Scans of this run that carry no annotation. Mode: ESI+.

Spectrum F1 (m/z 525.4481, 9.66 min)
101.0729 : 3%; 133.0827 : 2%; 249.9269 : 2%; 250.2533 : 34%; 251.2537 : 5%;
254.2547 : 3%; 264.2743 : 5%; 265.2742 : 4%; 268.2709 : 4%; 270.2764 : 3%;
278.2852 : 3%; 284.3045 : 2%; 371.3313 : 3%; 481.4644 : 2%; 506.4972 : 28%;
507.4937 : 5%; 508.5049 : 4%; 510.3951 : 3%; 522.5850 : 5%; 523.4359 : 19%;
523.6019 : 3%; 525.4494 : 100%

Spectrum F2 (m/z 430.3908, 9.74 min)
98.9888 : 6%; 121.0641 : 8%; 137.0919 : 10%; 149.0946 : 8%; 153.1630 : 5%;
163.1136 : 14%; 164.0838 : 5%; 165.0607 : 5%; 165.0918 : 100%; 166.0943 : 20%;
189.0900 : 5%; 191.1063 : 14%; 205.1197 : 19%; 219.1364 : 11%; 231.1329 : 5%;
263.1646 : 5%; 271.2096 : 7%; 276.1901 : 5%; 290.2234 : 10%; 345.2777 : 7%;
410.8665 : 5%; 428.3090 : 9%

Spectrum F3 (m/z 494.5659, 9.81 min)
98.9838 : 15%; 135.0009 : 2%; 135.1183 : 2%; 151.1485 : 2%; 166.0581 : 2%;
177.1563 : 2%; 185.1575 : 2%; 191.8891 : 2%; 203.1327 : 2%; 312.2801 : 2%;
339.3641 : 2%; 414.0503 : 3%; 435.3488 : 3%; 451.9727 : 2%; 453.3403 : 2%;
457.3363 : 3%; 476.2825 : 2%; 477.4737 : 3%; 491.4324 : 3%; 492.4998 : 4%;
492.5569 : 3%; 494.5673 : 100%

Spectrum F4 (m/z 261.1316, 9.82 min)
121.0405 : 6%; 121.0757 : 7%; 126.0289 : 6%; 188.0712 : 4%; 191.0297 : 5%;
201.1010 : 6%; 261.1320 : 100%

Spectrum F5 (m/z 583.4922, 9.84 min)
95.0853 : 3%; 98.9870 : 3%; 140.9081 : 3%; 197.1108 : 3%; 213.1121 : 4%;
258.2580 : 4%; 265.2589 : 3%; 282.2744 : 3%; 283.2617 : 3%; 298.2696 : 3%;
514.4352 : 5%; 555.9185 : 5%; 564.5220 : 4%; 567.4219 : 6%; 580.3670 : 4%;
580.5926 : 3%; 580.7292 : 3%; 580.9286 : 3%; 581.2914 : 8%; 581.4209 : 7%;
581.4695 : 25%; 583.4915 : 100%

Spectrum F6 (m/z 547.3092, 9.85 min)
98.9855 : 4%; 151.0357 : 5%; 151.0789 : 6%; 158.9603 : 6%; 165.0930 : 7%;
190.0987 : 6%; 217.1231 : 6%; 264.1278 : 5%; 292.2864 : 4%; 300.9508 : 6%;
355.0183 : 4%; 356.9146 : 6%; 479.3242 : 100%; 480.0358 : 4%; 480.3322 : 22%;
481.3440 : 9%; 527.2142 : 5%; 544.3947 : 6%; 544.4390 : 8%; 544.5497 : 4%;
545.3686 : 19%; 547.3152 : 24%

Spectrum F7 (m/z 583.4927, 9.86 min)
148.0912 : 1%; 158.1300 : 1%; 273.1764 : 1%; 282.2825 : 2%; 316.9792 : 1%;
411.2655 : 1%; 447.0388 : 2%; 447.4193 : 1%; 473.5545 : 1%; 524.4935 : 2%;
542.2029 : 2%; 563.5319 : 1%; 564.5402 : 2%; 580.2568 : 2%; 580.3401 : 1%;
580.9339 : 2%; 581.0424 : 1%; 581.2597 : 2%; 581.3186 : 2%; 581.4696 : 13%;
581.5923 : 1%; 583.4910 : 100%

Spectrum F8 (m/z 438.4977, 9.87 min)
98.9845 : 100%; 100.9892 : 8%; 116.9961 : 5%; 378.3063 : 3%

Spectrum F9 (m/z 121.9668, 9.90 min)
103.9544 : 4%; 107.0756 : 3%; 121.9665 : 100%

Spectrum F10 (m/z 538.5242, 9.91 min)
87.0150 : 8%; 101.0725 : 21%; 141.1272 : 8%; 176.1394 : 10%; 223.1959 : 7%;
252.2704 : 13%; 253.2816 : 10%; 256.2592 : 13%; 264.2702 : 100%; 265.2736 : 34%;
282.2791 : 35%; 283.2765 : 12%; 284.2898 : 14%; 285.2979 : 8%; 359.2562 : 11%;
419.2589 : 9%; 502.4899 : 11%; 503.5009 : 11%; 520.5095 : 76%; 521.5078 : 37%;
536.5811 : 18%; 536.6335 : 9%

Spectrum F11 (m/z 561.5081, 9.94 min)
81.0676 : 9%; 85.1034 : 14%; 117.0898 : 34%; 125.0895 : 8%; 126.0624 : 9%;
155.1824 : 19%; 169.1973 : 8%; 175.1346 : 16%; 253.2882 : 36%; 254.2883 : 13%;
311.3354 : 19%; 312.3363 : 10%; 369.3844 : 19%; 370.3705 : 12%; 457.2776 : 9%;
484.3444 : 12%; 558.4510 : 10%; 559.3105 : 10%; 559.3838 : 47%; 559.4722 : 8%;
559.5178 : 18%; 561.5096 : 100%

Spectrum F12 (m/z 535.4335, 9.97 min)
101.0710 : 5%; 236.2389 : 3%; 252.2682 : 12%; 256.2657 : 4%; 264.2695 : 100%;
265.2731 : 14%; 282.2787 : 22%; 283.2857 : 4%; 502.5042 : 8%; 520.4507 : 4%;
520.5096 : 69%; 521.5170 : 6%; 533.4319 : 4%; 535.4346 : 22%

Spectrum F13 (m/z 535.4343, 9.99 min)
101.0712 : 14%; 102.0781 : 3%; 236.2363 : 5%; 252.2723 : 8%; 264.2686 : 100%;
265.2647 : 10%; 282.2791 : 24%; 283.2801 : 4%; 492.9952 : 3%; 502.4950 : 12%;
520.5084 : 57%; 521.5115 : 8%; 532.3877 : 3%; 533.3206 : 4%; 533.4280 : 6%;
535.4355 : 58%

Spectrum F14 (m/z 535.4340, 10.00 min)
98.9739 : 5%; 101.0720 : 14%; 115.0784 : 5%; 156.1008 : 6%; 178.0836 : 8%;
249.9814 : 6%; 252.2670 : 11%; 253.2650 : 7%; 256.2620 : 7%; 264.2679 : 77%;
282.2423 : 5%; 282.2765 : 11%; 307.2275 : 6%; 490.5016 : 15%; 497.4645 : 5%;
502.4919 : 19%; 520.5068 : 96%; 521.5108 : 23%; 521.5578 : 6%; 532.3637 : 14%;
533.4382 : 29%; 535.4329 : 100%

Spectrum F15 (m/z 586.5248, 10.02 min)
567.5787 : 3%; 583.4907 : 100%; 584.4941 : 52%; 584.5621 : 5%; 586.5204 : 12%

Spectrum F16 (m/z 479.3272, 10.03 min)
87.0436 : 1%; 98.9838 : 5%; 124.9406 : 5%; 165.0540 : 2%; 167.0680 : 2%;
171.1027 : 2%; 205.0952 : 1%; 207.1043 : 2%; 228.1016 : 3%; 283.2155 : 2%;
311.1390 : 4%; 425.3405 : 1%; 435.3612 : 6%; 436.3566 : 3%; 443.4914 : 2%;
462.1447 : 2%; 465.3767 : 2%; 476.3026 : 3%; 477.0308 : 1%; 477.2296 : 1%;
477.3171 : 3%; 479.3238 : 100%

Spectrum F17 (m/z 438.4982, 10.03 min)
87.0442 : 4%; 98.9561 : 3%; 98.9843 : 51%; 116.9965 : 6%; 162.9938 : 2%;
174.0613 : 2%; 177.1630 : 2%; 203.1067 : 3%; 256.2329 : 3%; 270.3214 : 2%;
300.2024 : 2%; 303.1261 : 2%; 319.1879 : 2%; 325.0272 : 3%; 379.2131 : 5%;
398.9784 : 2%; 436.4099 : 2%; 438.5026 : 100%

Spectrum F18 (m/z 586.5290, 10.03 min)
95.0870 : 4%; 151.0604 : 4%; 298.3169 : 4%; 505.3288 : 3%; 583.2444 : 4%;
583.4048 : 4%; 583.4945 : 100%; 584.2780 : 3%; 584.4009 : 3%; 584.4926 : 30%;
584.5748 : 6%

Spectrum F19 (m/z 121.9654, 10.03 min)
80.9489 : 6%; 83.0612 : 7%; 103.9471 : 8%; 121.9661 : 100%

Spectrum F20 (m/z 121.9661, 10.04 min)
121.8873 : 5%; 121.9656 : 100%; 122.0736 : 9%

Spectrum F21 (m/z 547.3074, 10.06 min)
140.0653 : 5%; 226.9576 : 6%; 294.9417 : 8%; 313.1262 : 7%; 326.8774 : 5%;
341.9106 : 5%; 342.8658 : 6%; 347.9655 : 5%; 373.1764 : 5%; 398.2963 : 5%;
414.9777 : 6%; 479.0130 : 5%; 479.1878 : 5%; 479.3259 : 100%; 480.3260 : 26%;
498.3424 : 5%; 534.5131 : 5%; 544.7831 : 6%; 544.9835 : 6%; 545.3723 : 26%;
545.5371 : 7%; 547.3086 : 33%

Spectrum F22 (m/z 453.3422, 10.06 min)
91.9875 : 44%; 98.9843 : 71%; 106.9660 : 29%; 156.9872 : 23%; 157.1051 : 32%;
187.0385 : 100%; 188.0421 : 21%; 200.0450 : 32%; 205.0515 : 26%; 248.9765 : 23%;
311.0901 : 28%; 320.0745 : 46%; 361.8350 : 40%; 383.2593 : 25%; 391.0030 : 29%;
393.1406 : 30%; 450.4827 : 24%; 450.9786 : 28%; 451.2143 : 24%; 451.2831 : 24%;
451.3657 : 22%; 451.4706 : 23%

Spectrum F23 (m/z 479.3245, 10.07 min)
89.0587 : 2%; 98.9834 : 9%; 124.9388 : 7%; 152.0872 : 2%; 207.1033 : 2%;
225.0648 : 2%; 226.9542 : 2%; 236.0623 : 2%; 248.9800 : 2%; 253.1088 : 2%;
267.1768 : 2%; 276.0421 : 3%; 283.1713 : 2%; 311.1343 : 9%; 397.7259 : 2%;
419.2513 : 3%; 431.3522 : 3%; 432.3643 : 2%; 436.3675 : 2%; 437.1910 : 2%;
477.3214 : 5%; 479.3253 : 100%

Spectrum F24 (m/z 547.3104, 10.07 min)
106.9538 : 6%; 121.1030 : 9%; 195.1292 : 6%; 260.1211 : 9%; 264.2746 : 9%;
273.1889 : 6%; 283.2566 : 6%; 299.1790 : 7%; 311.1240 : 10%; 312.1389 : 6%;
479.2646 : 7%; 479.3214 : 100%; 480.2816 : 9%; 480.3280 : 25%; 502.8356 : 8%;
543.8776 : 6%; 544.4341 : 6%; 545.2983 : 8%; 545.3718 : 27%; 545.4109 : 30%;
545.4989 : 7%; 547.3047 : 18%

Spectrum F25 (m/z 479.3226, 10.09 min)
90.9750 : 2%; 98.9830 : 3%; 124.9412 : 3%; 176.1419 : 1%; 184.8896 : 1%;
196.1938 : 2%; 224.2041 : 1%; 225.0731 : 1%; 246.0191 : 1%; 250.1624 : 1%;
256.3022 : 1%; 267.1576 : 1%; 292.2115 : 1%; 311.1364 : 2%; 312.1389 : 3%;
403.8273 : 1%; 412.9359 : 1%; 431.3582 : 2%; 436.3627 : 1%; 465.4008 : 1%;
476.3141 : 1%; 479.3240 : 100%

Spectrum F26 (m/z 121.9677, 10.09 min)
121.0761 : 3%; 121.9661 : 100%; 122.0704 : 4%; 122.0972 : 20%

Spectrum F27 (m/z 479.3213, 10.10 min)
82.9403 : 2%; 88.8845 : 2%; 98.9840 : 7%; 153.0554 : 1%; 156.9619 : 1%;
167.1456 : 1%; 188.0815 : 1%; 206.0725 : 1%; 267.1698 : 1%; 268.1718 : 3%;
284.3275 : 1%; 310.9135 : 2%; 311.1364 : 5%; 341.2113 : 1%; 345.1999 : 1%;
432.3565 : 4%; 437.0096 : 1%; 440.9514 : 1%; 450.0012 : 1%; 474.9158 : 2%;
477.3390 : 1%; 479.3243 : 100%

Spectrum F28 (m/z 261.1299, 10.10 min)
90.9749 : 6%; 107.0604 : 6%; 134.0227 : 7%; 159.0914 : 6%; 206.1198 : 8%;
217.1104 : 5%; 218.0723 : 5%; 218.1118 : 4%; 258.9871 : 5%; 261.1328 : 100%

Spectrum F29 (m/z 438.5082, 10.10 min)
87.0444 : 6%; 89.1024 : 3%; 98.9847 : 36%; 99.9907 : 2%; 116.9959 : 3%;
136.1070 : 3%; 149.0938 : 2%; 176.1399 : 3%; 211.0391 : 2%; 214.2535 : 3%;
264.9289 : 2%; 268.1666 : 2%; 271.0011 : 2%; 282.9835 : 2%; 290.9752 : 2%;
302.0014 : 2%; 352.9833 : 4%; 377.2247 : 3%; 392.3290 : 2%; 401.2639 : 2%;
423.3309 : 2%; 438.5037 : 100%

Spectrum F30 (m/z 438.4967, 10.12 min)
87.9760 : 3%; 90.9768 : 3%; 98.9848 : 37%; 116.9968 : 3%; 157.1849 : 2%;
158.9729 : 3%; 177.1671 : 2%; 231.0885 : 2%; 251.1084 : 2%; 284.2976 : 2%;
296.1790 : 2%; 296.9558 : 5%; 306.1218 : 3%; 334.0685 : 2%; 377.2801 : 3%;
383.2023 : 2%; 436.2231 : 2%; 436.4071 : 2%; 436.4529 : 6%; 436.8980 : 3%;
438.5030 : 100%

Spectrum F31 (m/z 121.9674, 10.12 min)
95.0544 : 6%; 121.9659 : 100%

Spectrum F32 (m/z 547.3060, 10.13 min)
80.9458 : 6%; 82.9433 : 5%; 134.9997 : 5%; 140.9730 : 6%; 146.9102 : 6%;
190.0182 : 5%; 196.8203 : 6%; 202.8836 : 7%; 206.9720 : 5%; 249.1966 : 6%;
457.6815 : 7%; 479.3257 : 100%; 480.3249 : 33%; 488.0995 : 5%; 506.9911 : 5%;
507.3540 : 5%; 544.5487 : 5%; 545.3673 : 18%; 545.4199 : 10%; 545.5009 : 21%;
545.5616 : 5%; 547.3138 : 21%

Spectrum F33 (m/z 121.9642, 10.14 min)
121.9667 : 100%; 122.0664 : 4%; 122.0979 : 17%

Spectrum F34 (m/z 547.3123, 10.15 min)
82.9468 : 4%; 124.9367 : 6%; 128.0832 : 5%; 142.0749 : 7%; 165.0901 : 7%;
166.0863 : 5%; 185.9995 : 5%; 241.9825 : 10%; 311.1355 : 5%; 311.1825 : 5%;
365.1153 : 6%; 413.0401 : 6%; 479.3268 : 100%; 480.3236 : 27%; 481.3275 : 9%;
488.3189 : 5%; 544.3336 : 5%; 544.3778 : 9%; 545.3628 : 22%; 545.4089 : 17%;
545.5087 : 13%; 547.3104 : 26%

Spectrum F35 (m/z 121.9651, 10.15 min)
80.0494 : 4%; 103.9571 : 4%; 121.9661 : 100%

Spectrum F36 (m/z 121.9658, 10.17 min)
103.9557 : 5%; 121.9660 : 100%

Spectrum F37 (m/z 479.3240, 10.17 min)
87.0454 : 3%; 87.9808 : 2%; 90.9764 : 1%; 98.9855 : 5%; 124.9361 : 3%;
130.0698 : 2%; 140.0756 : 2%; 167.0660 : 1%; 171.0070 : 1%; 267.1740 : 2%;
311.1341 : 8%; 312.1478 : 2%; 337.0007 : 1%; 349.0858 : 1%; 390.9525 : 2%;
433.3412 : 2%; 434.3719 : 1%; 463.5639 : 2%; 476.3587 : 2%; 477.3076 : 2%;
477.3670 : 2%; 479.3250 : 100%

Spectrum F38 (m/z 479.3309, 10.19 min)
98.9833 : 100%; 116.9918 : 23%; 124.9376 : 79%; 140.9734 : 37%; 151.0746 : 20%;
190.0243 : 30%; 210.0797 : 23%; 226.9506 : 24%; 239.1481 : 28%; 243.1921 : 24%;
282.8651 : 20%; 283.1961 : 28%; 297.7949 : 20%; 311.1317 : 60%; 312.9888 : 22%;
379.8847 : 34%; 395.2012 : 22%; 413.1912 : 24%; 419.2316 : 24%; 431.3515 : 34%;
476.2668 : 24%; 477.2360 : 23%

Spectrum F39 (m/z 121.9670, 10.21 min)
98.9494 : 9%; 121.9673 : 100%

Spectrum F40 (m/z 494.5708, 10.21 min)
87.0416 : 1%; 90.9771 : 2%; 98.9871 : 1%; 99.0811 : 1%; 158.9633 : 3%;
159.1116 : 2%; 187.0345 : 2%; 233.0287 : 1%; 242.2870 : 1%; 298.9743 : 1%;
329.0014 : 1%; 358.9470 : 1%; 397.3223 : 1%; 428.9621 : 1%; 435.2676 : 1%;
435.3738 : 1%; 454.3469 : 2%; 456.0054 : 1%; 457.3415 : 1%; 491.5586 : 2%;
492.5341 : 2%; 494.5675 : 100%

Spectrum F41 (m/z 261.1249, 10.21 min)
90.9758 : 97%; 126.0347 : 100%; 133.1018 : 76%; 183.9830 : 76%; 208.9120 : 79%

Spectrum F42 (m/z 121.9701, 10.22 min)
90.3049 : 11%; 121.9671 : 100%

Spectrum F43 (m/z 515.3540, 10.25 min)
101.0708 : 10%; 145.1011 : 9%; 256.2752 : 11%; 283.2661 : 7%; 309.9716 : 5%;
427.1856 : 4%; 446.3260 : 4%; 458.8295 : 9%; 467.3415 : 5%; 469.3041 : 7%;
470.3629 : 4%; 471.0209 : 6%; 474.2979 : 6%; 512.5013 : 5%; 513.3959 : 10%;
513.4739 : 4%; 515.3524 : 100%

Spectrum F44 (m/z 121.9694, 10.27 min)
95.0598 : 4%; 121.9660 : 100%

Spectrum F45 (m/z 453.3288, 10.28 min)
98.9852 : 12%; 134.0862 : 9%; 187.0369 : 75%; 188.0409 : 14%; 255.2029 : 7%;
386.1994 : 8%; 437.3183 : 6%; 450.3628 : 5%; 451.2553 : 11%; 453.3346 : 100%

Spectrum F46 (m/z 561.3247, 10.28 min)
75.0456 : 11%; 101.0743 : 10%; 125.0863 : 6%; 129.0887 : 7%; 157.0975 : 8%;
211.1836 : 9%; 264.2640 : 5%; 294.2119 : 11%; 332.3244 : 8%; 369.3676 : 8%;
429.3534 : 8%; 457.2826 : 6%; 496.2083 : 9%; 515.3198 : 23%; 519.2798 : 7%;
553.4268 : 9%; 558.4351 : 8%; 559.2688 : 6%; 559.3809 : 100%; 559.5218 : 23%;
559.5745 : 7%; 561.3267 : 75%

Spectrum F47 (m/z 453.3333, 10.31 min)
99.1150 : 9%; 100.9871 : 9%; 152.0059 : 6%; 187.0342 : 26%; 188.0350 : 4%;
398.7613 : 6%; 411.2697 : 8%; 415.2237 : 5%; 450.3802 : 8%; 450.7470 : 6%;
451.3740 : 6%; 451.4008 : 6%; 451.4346 : 6%; 453.3326 : 100%

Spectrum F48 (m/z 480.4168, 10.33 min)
89.0606 : 23%; 98.9845 : 35%; 124.9392 : 87%; 161.1001 : 55%; 267.1729 : 43%;
269.1790 : 27%; 279.1204 : 25%; 285.2177 : 24%; 311.1422 : 100%; 432.3605 : 36%;
435.3421 : 37%; 438.3751 : 35%; 451.2283 : 32%; 460.3543 : 33%; 465.3745 : 29%;
466.3630 : 31%; 478.4935 : 23%; 480.4217 : 33%

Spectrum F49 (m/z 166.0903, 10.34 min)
81.0428 : 6%; 83.0416 : 3%; 84.0456 : 3%; 122.8348 : 5%; 124.0868 : 100%;
125.0735 : 13%; 148.0856 : 10%; 149.0745 : 8%

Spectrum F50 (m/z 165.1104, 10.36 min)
84.0476 : 11%; 90.9797 : 24%; 123.0819 : 27%; 124.0900 : 100%; 125.0700 : 18%;
126.1495 : 13%; 147.0938 : 14%; 148.0842 : 33%; 150.0677 : 10%; 165.1135 : 67%

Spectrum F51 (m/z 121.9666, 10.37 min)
80.9388 : 3%; 121.9657 : 100%

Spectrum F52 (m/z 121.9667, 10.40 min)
97.0749 : 6%; 107.0754 : 4%; 121.9663 : 100%

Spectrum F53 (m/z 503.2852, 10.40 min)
227.1272 : 5%; 331.2653 : 5%; 403.2424 : 4%; 437.1752 : 7%; 437.2339 : 7%;
439.8441 : 8%; 447.2709 : 4%; 457.2802 : 11%; 457.4211 : 8%; 458.2848 : 6%;
459.2812 : 4%; 466.3289 : 6%; 488.4944 : 5%; 501.1834 : 4%; 501.2473 : 6%;
501.3317 : 10%; 501.3839 : 15%; 501.5639 : 4%; 503.2835 : 100%

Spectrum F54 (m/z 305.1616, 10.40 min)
116.9928 : 41%; 168.0345 : 46%; 210.7720 : 78%; 212.2303 : 85%; 231.1199 : 52%;
263.1800 : 48%; 303.1392 : 100%; 303.3184 : 50%

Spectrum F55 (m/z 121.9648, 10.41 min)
121.9664 : 100%; 122.0973 : 2%

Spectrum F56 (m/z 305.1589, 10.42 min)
91.0531 : 8%; 108.0430 : 3%; 152.0989 : 3%; 190.0180 : 3%; 212.2376 : 4%;
213.2415 : 7%; 219.0344 : 4%; 227.1304 : 4%; 262.1181 : 3%; 287.1497 : 3%;
303.0673 : 4%; 303.1386 : 11%; 303.3043 : 4%; 305.1592 : 100%

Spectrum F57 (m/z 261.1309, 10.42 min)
90.9775 : 17%; 91.9805 : 4%; 175.1128 : 6%; 194.1108 : 6%; 221.0780 : 4%;
261.1326 : 100%

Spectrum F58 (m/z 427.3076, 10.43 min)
101.0701 : 8%; 133.1014 : 10%; 180.9998 : 7%; 185.1132 : 7%; 207.1017 : 7%;
276.1641 : 10%; 281.2030 : 7%; 368.3459 : 7%; 382.2536 : 8%; 388.1539 : 5%;
422.2866 : 6%; 424.4819 : 5%; 425.1771 : 8%; 425.3985 : 9%; 425.4662 : 11%;
427.3049 : 100%

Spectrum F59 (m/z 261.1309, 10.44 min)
83.0597 : 6%; 161.0837 : 5%; 201.0176 : 7%; 261.1300 : 100%

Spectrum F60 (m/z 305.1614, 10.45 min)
101.0703 : 4%; 113.0582 : 3%; 188.0777 : 5%; 190.0225 : 13%; 236.9978 : 4%;
289.2027 : 4%; 303.1120 : 4%; 303.1444 : 13%; 305.1570 : 100%

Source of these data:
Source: Homo sapiens
Mass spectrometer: maXis impact HD
Study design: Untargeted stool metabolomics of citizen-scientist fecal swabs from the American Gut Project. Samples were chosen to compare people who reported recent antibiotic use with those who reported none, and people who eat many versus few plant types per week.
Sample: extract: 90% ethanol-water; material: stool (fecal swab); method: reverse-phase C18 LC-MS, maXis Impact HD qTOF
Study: American Gut Phase 1 - Metabolomics
